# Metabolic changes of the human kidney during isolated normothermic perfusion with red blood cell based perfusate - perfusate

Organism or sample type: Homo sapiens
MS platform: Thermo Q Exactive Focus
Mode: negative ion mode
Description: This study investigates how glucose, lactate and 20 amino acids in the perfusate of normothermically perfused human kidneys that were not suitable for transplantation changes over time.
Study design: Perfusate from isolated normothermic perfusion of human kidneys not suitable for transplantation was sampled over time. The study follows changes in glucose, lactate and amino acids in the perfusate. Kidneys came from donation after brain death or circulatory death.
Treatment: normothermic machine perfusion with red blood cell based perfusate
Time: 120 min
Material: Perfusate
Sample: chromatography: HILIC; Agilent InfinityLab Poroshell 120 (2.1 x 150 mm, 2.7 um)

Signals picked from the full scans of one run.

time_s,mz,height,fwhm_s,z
17,272.883,2.2e5,3,-
17,127.897,2.1e5,1,-
17,149.945,1.9e5,1,-
17,146.908,1.7e5,1,-
17,339.927,1.5e5,3,-
17,370.061,9.5e4,1,-
17,293.178,7.9e4,2,-
17,297.244,6.8e4,2,-
17,160.893,6.6e4,2,-
17,154.015,6.1e4,1,-
17,156.895,6.1e4,2,-
17,167.983,5.4e4,2,-
17,549.036,3.2e4,9,-
17,184.994,3.1e4,5,-
17,158.893,3.0e4,1,-
17,88.040,2.8e4,45,-
17,135.945,2.6e5,1,-
17,154.942,2.0e5,1,-
17,218.852,2.0e5,2,-
17,212.907,2.0e5,1,-
17,337.906,1.8e5,1,-
17,94.005,1.6e5,1,-
17,198.904,1.2e5,1,-
17,316.890,1.2e5,8,1
17,196.913,1.2e5,1,-
17,125.929,1.1e5,1,-
17,209.933,1.0e5,1,-
17,346.993,7.4e4,1,-
17,166.914,6.8e4,1,-
17,225.928,6.7e4,1,-
17,256.846,6.3e4,2,-
17,83.025,6.0e4,3,-
17,163.941,5.7e4,1,-
17,238.913,5.3e4,1,-
17,376.857,5.1e4,1,-
17,88.004,4.8e4,4,-
17,155.046,4.3e4,6,-
17,211.000,3.4e4,1,-
17,220.179,3.3e4,8,-
17,215.859,3.3e4,3,-
17,249.970,2.6e5,1,-
17,250.892,2.1e5,1,-
17,257.939,1.8e5,5,-
17,174.015,1.7e5,1,-
17,264.968,1.7e5,1,-
17,138.019,1.7e5,17,-
17,221.875,1.5e5,4,-
17,234.820,1.4e5,2,-
17,137.892,1.3e5,4,-
17,183.005,1.2e5,1,-
17,300.979,1.1e5,1,-
17,160.911,1.0e5,1,-
17,158.912,1.0e5,2,-
17,118.918,1.0e5,1,-
17,223.872,9.8e4,4,-
17,167.010,9.8e4,1,-
17,247.892,8.1e4,1,-
17,292.953,8.0e4,1,-
17,259.936,7.0e4,3,-
17,187.051,6.4e4,17,-
17,449.000,6.0e4,2,-
17,301.831,5.9e4,1,-
17,284.958,5.9e4,2,-
17,292.837,5.7e4,2,-
17,99.926,5.4e4,2,-
17,236.818,5.1e4,1,-
17,111.000,5.0e4,3,-
17,90.010,4.8e4,3,-
17,153.992,4.0e4,4,-
17,202.906,4.0e4,3,-
17,199.851,3.9e4,3,-
17,218.057,3.3e4,1,-
17,281.983,3.2e4,3,-
17,221.067,3.0e4,15,-
18,247.990,5.4e4,5,-
18,209.130,5.1e4,72,-
18,488.992,3.0e4,3,-
18,138.890,2.9e4,4,-
18,434.052,9.2e4,4,-
18,394.868,7.0e4,7,-
18,183.898,5.7e4,3,-
18,85.029,5.5e4,45,-
18,165.041,3.1e4,3,-
18,240.902,3.0e4,1,-
18,176.072,2.8e4,2,-
19,118.030,2.3e5,2,-
19,289.087,1.8e5,2,1
19,227.071,1.5e5,2,-
19,149.061,1.4e5,2,-
19,381.113,1.3e5,2,1
19,397.108,1.3e5,2,1
19,243.066,1.2e5,2,-
19,165.056,8.2e4,2,-
19,149.024,7.3e4,3,-
19,460.104,6.8e4,2,-
19,181.014,6.4e4,2,-
19,199.076,5.9e4,2,-
19,228.067,5.9e4,2,-
19,150.056,5.6e4,2,-
19,161.061,5.5e4,2,-
19,201.056,5.4e4,1,-
19,211.077,5.2e4,2,-
19,179.035,5.2e4,2,-
19,112.040,4.9e4,3,-
19,179.071,4.8e4,2,-
19,126.056,4.6e4,3,-
19,109.029,4.6e4,2,-
19,164.072,4.5e4,2,-
19,124.040,4.0e4,3,-
19,98.025,4.0e4,3,-
19,255.066,4.0e4,2,-
19,122.061,3.9e4,2,-
19,145.051,3.7e4,62,-
19,193.050,3.6e4,2,-
19,108.022,3.5e4,3,-
19,127.076,3.3e4,2,-
19,155.071,3.2e4,3,-
19,178.051,3.2e4,3,-
19,175.076,3.1e4,2,-
19,167.071,3.1e4,2,-
19,156.103,3.1e4,44,-
19,425.103,3.0e4,2,-
19,221.082,3.0e4,2,-
19,141.092,3.0e4,4,-
19,141.056,3.0e4,2,-
19,131.035,3.0e4,2,-
19,180.067,2.8e4,3,-
19,167.035,2.8e4,2,-
19,148.970,2.8e4,7,-
19,168.066,2.8e4,3,-
19,162.940,6.3e4,5,-
19,231.943,8.2e4,4,-
19,125.900,6.3e4,10,-
19,195.114,3.4e4,40,-
19,122.024,2.9e4,8,-
20,357.937,1.3e5,9,1
20,356.941,3.3e4,9,-
20,196.853,5.7e4,53,-
20,126.017,3.1e4,10,-
21,194.856,5.7e4,52,-
21,213.075,2.9e4,4,-
21,101.981,7.7e4,73,-
21,371.055,4.8e4,55,-
22,151.043,4.8e4,61,-
22,250.064,3.2e4,4,-
22,217.878,2.9e4,23,-
23,112.001,3.9e4,16,-
23,183.097,7.2e4,73,-
23,74.033,4.8e4,85,-
24,87.045,2.2e5,48,1
24,152.035,1.5e5,33,-
25,98.967,5.3e4,69,-
25,160.061,3.1e4,71,-
27,143.916,4.3e4,55,-
29,192.911,1.3e5,73,-
32,157.006,4.7e4,71,-
34,196.903,8.7e4,73,-
35,125.900,3.9e4,7,-
35,276.931,6.0e4,67,-
36,248.080,4.4e4,5,-
37,134.080,3.6e4,71,-
37,96.986,8.8e4,53,-
37,118.005,3.8e4,44,-
38,210.088,1.5e5,73,-
38,160.954,8.1e4,73,-
38,224.104,3.0e4,70,-
42,125.900,3.4e4,7,-
44,156.912,3.8e4,67,-
46,213.074,3.1e4,4,-
47,163.008,3.3e4,46,-
47,157.976,4.3e4,54,-
49,198.954,4.0e4,67,-
51,125.900,3.2e4,3,-
53,125.900,3.5e4,10,-
54,152.939,3.2e4,67,-
56,178.963,3.4e4,67,-
58,214.047,4.6e4,72,-
58,158.956,8.4e4,74,-
61,433.141,4.3e4,4,1
63,200.020,5.4e4,4,-
65,259.028,6.9e4,4,-
65,321.210,5.4e4,4,-
65,192.078,4.2e4,72,-
66,161.108,1.1e5,76,-
66,337.205,4.6e4,4,-
66,204.981,3.9e4,4,-
67,230.997,2.6e5,4,1
67,279.164,3.2e4,4,-
67,125.900,3.1e4,10,-
67,197.020,2.9e4,8,-
67,134.865,2.6e5,52,-
67,221.104,2.1e5,74,-
67,309.174,1.9e5,4,1
67,203.002,5.7e4,6,-
67,208.926,3.8e4,4,-
68,188.986,1.8e5,4,1
68,353.200,9.7e4,4,1
68,206.929,6.5e4,4,-
69,183.005,5.3e4,4,-
69,397.226,4.2e4,4,-
70,250.145,7.9e4,23,1
71,367.158,1.3e5,4,1
71,182.009,5.1e4,4,-
71,96.986,8.6e4,4,-
71,315.136,2.8e4,4,-
72,369.174,1.2e5,4,1
72,397.205,3.6e4,4,-
72,153.992,3.0e4,24,-
72,190.859,2.9e4,61,-
72,181.917,3.6e4,5,-
73,178.880,1.0e5,3,-
73,179.918,8.7e4,5,-
73,295.097,7.0e4,4,-
73,146.908,6.7e4,4,-
73,180.879,3.4e4,3,-
74,96.986,7.7e4,2,-
74,218.876,4.1e4,66,-
75,695.310,1.8e5,7,1
75,91.022,8.4e4,2,-
75,241.145,5.0e4,5,-
75,415.146,4.1e4,5,-
75,371.120,6.9e4,5,1
75,140.986,6.1e4,70,-
76,341.179,3.9e4,4,-
76,176.984,1.3e5,70,-
76,126.905,7.1e4,30,-
76,168.041,2.8e4,6,-
77,432.087,9.3e4,5,-
77,357.068,6.8e4,15,-
77,222.113,2.8e4,4,-
77,368.216,3.6e4,5,-
77,194.940,3.3e4,66,-
77,433.102,3.0e4,5,-
78,239.024,4.9e4,2,-
78,161.935,4.1e4,16,-
78,367.212,1.6e5,5,-
78,206.163,5.4e4,14,-
78,327.163,3.3e4,3,-
78,246.008,1.7e5,3,-
78,242.176,1.5e5,13,1
78,253.075,5.0e4,14,-
78,137.036,3.7e4,71,-
79,163.113,4.2e4,6,-
79,360.047,3.4e4,5,-
80,207.103,1.7e5,3,-
80,205.087,5.0e4,3,-
80,239.159,3.4e4,6,-
80,116.072,3.0e4,69,-
80,171.831,5.6e4,68,-
80,300.080,3.0e4,5,-
80,138.987,2.9e4,66,-
81,277.996,6.3e4,3,-
81,255.055,3.1e4,5,-
81,105.019,2.9e4,5,-
81,230.997,9.8e4,14,-
82,528.070,2.8e4,5,-
82,254.961,2.8e4,64,-
82,153.103,1.7e5,9,-
82,213.124,1.1e5,4,-
83,225.069,2.2e5,7,2
83,280.106,6.1e4,14,-
83,225.561,3.3e4,3,-
83,209.067,3.2e4,4,-
84,250.054,1.3e5,4,-
84,96.986,8.5e4,18,-
84,259.137,5.6e4,7,-
84,181.917,3.5e4,7,-
84,445.200,3.3e4,3,-
85,226.061,2.0e5,7,1
85,227.059,1.7e5,7,-
85,299.201,1.6e5,4,1
85,211.046,1.1e5,8,-
85,234.976,3.0e4,67,-
86,235.120,6.5e4,73,-
86,143.021,2.8e4,67,-
86,329.248,2.0e5,6,1
86,417.322,1.7e5,12,-
86,452.072,5.7e4,6,-
86,369.174,5.7e4,8,-
86,445.139,5.1e4,8,-
86,333.131,4.6e4,74,-
86,150.002,3.6e4,13,-
86,188.010,5.4e4,10,-
86,141.067,4.0e4,9,-
86,265.181,3.4e4,14,-
86,197.154,2.9e4,2,-
86,226.024,2.8e4,9,-
87,359.083,7.7e4,5,-
87,139.016,3.6e4,17,-
87,168.041,3.0e4,3,-
87,306.251,1.1e5,5,-
87,319.152,7.8e4,18,-
87,232.059,5.4e4,4,-
87,341.073,4.5e4,4,-
87,304.035,4.4e4,3,-
87,258.921,4.3e4,5,-
88,445.085,2.5e5,9,1
88,331.264,1.5e5,6,1
88,188.986,1.3e5,16,-
88,316.074,1.3e5,6,-
88,301.060,1.3e5,5,-
88,302.220,1.2e5,4,-
88,267.054,8.5e4,8,-
88,180.078,6.0e4,73,-
88,433.102,5.9e4,4,-
88,367.358,5.0e4,5,-
88,204.981,4.3e4,9,-
88,318.228,2.4e5,3,-
88,387.097,2.1e5,5,1
88,286.202,2.0e5,4,-
88,246.008,1.8e5,5,-
88,375.041,1.6e5,5,1
88,363.251,1.3e5,5,-
88,246.075,1.2e5,2,-
88,242.038,1.2e5,6,-
88,207.102,1.1e5,5,-
88,521.083,1.1e5,4,-
88,242.056,1.1e5,8,-
88,167.837,1.0e5,68,-
88,285.065,9.5e4,7,-
88,216.880,8.6e4,67,-
88,125.061,7.5e4,11,-
88,450.093,6.6e4,5,-
88,433.066,6.6e4,4,-
88,151.006,6.0e4,7,-
88,143.008,5.3e4,10,-
88,344.037,4.5e4,68,-
88,359.047,2.1e5,5,1
88,141.011,1.8e5,10,-
88,375.221,1.5e5,3,-
88,365.267,1.4e5,5,-
88,169.834,1.4e5,68,-
88,119.947,1.1e5,70,-
88,189.140,1.1e5,99,-
88,146.025,1.1e5,9,-
88,397.368,1.0e5,3,-
88,563.504,1.0e5,3,1
88,433.012,9.6e4,4,-
88,212.002,9.5e4,4,-
88,431.032,8.8e4,5,-
88,449.043,8.7e4,4,-
88,397.352,8.2e4,13,-
88,391.073,8.2e4,4,-
88,150.009,8.0e4,7,-
88,131.061,7.0e4,3,-
88,399.221,6.7e4,4,-
88,381.173,6.1e4,3,-
88,433.084,6.0e4,8,-
88,203.002,5.9e4,14,-
88,381.373,5.8e4,8,-
88,570.350,5.3e4,3,-
88,375.078,5.0e4,2,-
88,341.250,5.0e4,2,-
88,287.044,4.8e4,4,-
89,380.032,1.8e5,3,-
89,233.155,1.8e5,18,-
89,260.023,1.4e5,2,-
89,295.264,1.3e5,5,-
89,449.312,1.3e5,3,-
89,565.520,1.3e5,3,1
89,226.181,1.3e5,5,-
89,297.280,1.2e5,2,-
89,447.296,1.1e5,4,-
89,411.384,9.8e4,4,-
89,181.036,8.9e4,6,-
89,567.536,7.7e4,2,-
89,383.189,7.0e4,2,-
89,339.254,6.7e4,3,-
89,337.311,6.1e4,3,-
89,215.138,5.2e4,73,-
89,243.053,5.0e4,5,-
89,672.147,4.1e4,5,-
89,317.054,2.5e5,3,-
89,329.269,2.3e5,4,-
89,375.024,2.0e5,4,1
89,539.504,2.0e5,2,1
89,421.281,2.0e5,2,-
89,537.488,1.9e5,2,1
89,144.045,1.8e5,9,-
89,358.992,1.1e5,4,-
89,240.132,9.7e4,3,-
89,454.051,9.4e4,4,-
89,495.300,8.9e4,2,-
89,119.061,7.7e4,75,-
89,507.030,7.6e4,4,-
89,316.057,7.2e4,4,-
89,116.010,7.0e4,73,-
89,317.000,6.9e4,3,-
89,194.093,5.8e4,73,-
89,207.139,5.6e4,12,-
89,206.929,4.4e4,12,-
89,270.088,4.3e4,16,-
89,241.144,2.7e5,4,-
89,511.473,2.1e5,2,1
89,226.007,2.0e5,3,-
89,377.003,1.6e5,2,-
89,151.040,1.4e5,11,-
89,178.880,1.2e5,6,-
89,324.052,9.1e4,72,-
89,390.076,8.7e4,5,-
